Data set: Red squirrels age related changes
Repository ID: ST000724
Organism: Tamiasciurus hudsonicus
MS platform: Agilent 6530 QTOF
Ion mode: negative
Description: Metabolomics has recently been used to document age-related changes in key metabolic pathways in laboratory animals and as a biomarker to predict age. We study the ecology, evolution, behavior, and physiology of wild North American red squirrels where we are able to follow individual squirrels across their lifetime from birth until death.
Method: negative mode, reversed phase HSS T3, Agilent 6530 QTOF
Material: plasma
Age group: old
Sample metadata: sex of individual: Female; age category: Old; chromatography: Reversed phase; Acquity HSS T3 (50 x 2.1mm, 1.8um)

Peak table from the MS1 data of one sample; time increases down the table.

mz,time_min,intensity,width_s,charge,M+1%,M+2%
772.556,23.76,7.8e3,3,1,47,18
884.568,23.76,4.8e3,4,-,-,-
735.521,23.76,4.3e3,4,1,46,50
718.502,23.76,1.9e3,4,-,-,-
936.560,23.76,1.7e3,7,1,58,-
868.572,23.77,1.1e4,5,1,51,-
813.540,23.77,3.9e3,4,1,53,23
822.558,23.77,3.9e3,8,1,48,-
980.548,23.78,4.1e3,11,1,50,-
756.521,23.78,3.3e3,9,1,53,-
837.547,23.78,2.8e3,10,-,-,-
903.543,23.79,2.0e3,7,-,-,-
974.542,23.79,1.7e3,5,1,57,-
616.516,23.80,9.0e3,3,1,44,10
606.487,23.80,5.1e3,4,1,43,39
570.511,23.80,3.0e3,3,1,44,-
818.554,23.80,2.8e3,4,-,-,-
765.575,23.81,7.3e3,4,1,47,16
833.570,23.81,2.5e3,6,-,-,-
596.293,23.81,2.1e3,24,1,34,-
760.559,23.82,4.7e3,4,1,48,-
621.438,23.82,4.4e3,3,1,39,-
755.544,23.82,1.8e3,3,-,-,-
750.530,23.83,2.6e3,3,1,56,55
595.290,23.83,7.0e3,21,-,-,-
820.567,23.83,3.2e3,4,1,54,-
325.307,23.83,3.1e3,4,-,-,-
619.289,23.84,6.1e3,23,1,32,-
218.954,23.84,3.0e3,35,-,-,-
874.602,23.84,2.1e3,7,-,-,-
866.544,23.84,1.9e3,5,-,-,-
788.509,23.84,1.9e3,5,1,48,47
665.455,23.85,4.2e3,6,1,50,-
832.584,23.85,2.6e3,5,-,-,-
800.544,23.85,1.7e3,6,-,-,-
675.484,23.86,3.9e3,8,1,53,-
723.522,23.87,7.3e3,3,1,51,41
869.557,23.87,2.7e3,3,-,-,-
791.517,23.87,2.0e3,4,1,50,51
801.538,23.88,6.4e3,5,1,53,18
763.558,23.88,4.9e3,4,1,43,-
348.948,23.89,1.8e3,18,-,-,-
173.926,23.90,6.9e3,23,-,-,-
134.865,23.90,3.2e3,17,-,-,-
163.898,23.91,6.5e3,14,-,-,-
119.908,23.91,5.2e3,14,1,16,43
606.486,23.91,2.7e3,3,-,-,-
938.576,23.91,2.5e3,8,1,59,-
616.513,23.91,2.4e3,3,-,-,-
128.949,23.91,2.3e3,6,-,-,-
102.945,23.91,1.7e3,8,-,-,-
159.947,23.91,1.6e3,15,-,-,-
669.487,23.92,8.1e3,4,1,44,44
679.516,23.92,7.6e3,4,1,50,16
134.891,23.92,3.2e3,13,-,-,-
165.895,23.92,2.3e3,15,-,-,-
242.943,23.92,2.0e3,13,-,-,-
110.976,23.92,2.0e3,6,-,-,-
98.939,23.92,1.9e3,7,-,-,-
145.927,23.93,1.8e3,12,-,-,-
248.961,23.93,4.6e3,18,-,-,-
863.565,23.93,2.7e3,12,-,-,-
351.186,23.93,2.6e3,4,-,-,-
180.972,23.93,2.1e3,10,-,-,-
170.871,23.93,1.7e3,6,-,-,-
129.936,23.94,6.1e3,22,-,-,-
574.461,23.94,3.8e3,4,1,45,52
132.868,23.94,2.8e3,38,-,-,-
799.558,23.94,2.4e3,3,1,35,-
858.574,23.94,2.3e3,7,1,54,-
160.841,23.94,2.2e3,6,-,-,-
668.582,23.94,1.8e3,3,-,-,-
848.553,23.95,6.6e3,6,1,54,22
774.531,23.95,6.1e3,4,1,56,-
565.369,23.95,5.0e3,3,1,39,53
764.522,23.95,2.4e3,3,1,51,-
162.839,23.95,2.2e3,6,-,-,-
842.535,23.95,1.7e3,6,-,-,-
857.533,23.95,1.7e3,20,-,-,-
740.525,23.95,1.7e3,7,1,48,-
565.373,23.96,5.3e3,3,1,38,51
205.839,23.96,2.1e3,7,-,-,-
776.550,23.96,2.0e3,4,-,-,-
916.549,23.96,1.7e3,7,1,58,-
207.837,23.96,1.6e3,8,-,-,-
786.562,23.97,2.2e3,5,1,73,-
812.550,23.97,1.7e3,5,1,76,-
362.946,23.98,4.1e3,37,-,-,-
203.972,23.98,2.4e3,42,-,-,-
759.564,23.99,2.9e3,5,-,-,-
174.956,24.00,4.5e3,44,-,-,-
348.949,24.00,2.2e3,4,-,-,-
136.893,24.00,2.2e3,14,-,-,-
685.478,24.00,2.2e3,10,-,-,-
351.326,24.00,1.8e3,3,-,-,-
830.585,24.00,1.6e3,10,1,60,-
892.534,24.01,9.4e3,5,1,54,-
960.522,24.01,3.0e3,6,1,69,28
882.515,24.01,2.3e3,5,1,69,54
894.556,24.01,2.1e3,4,-,-,-
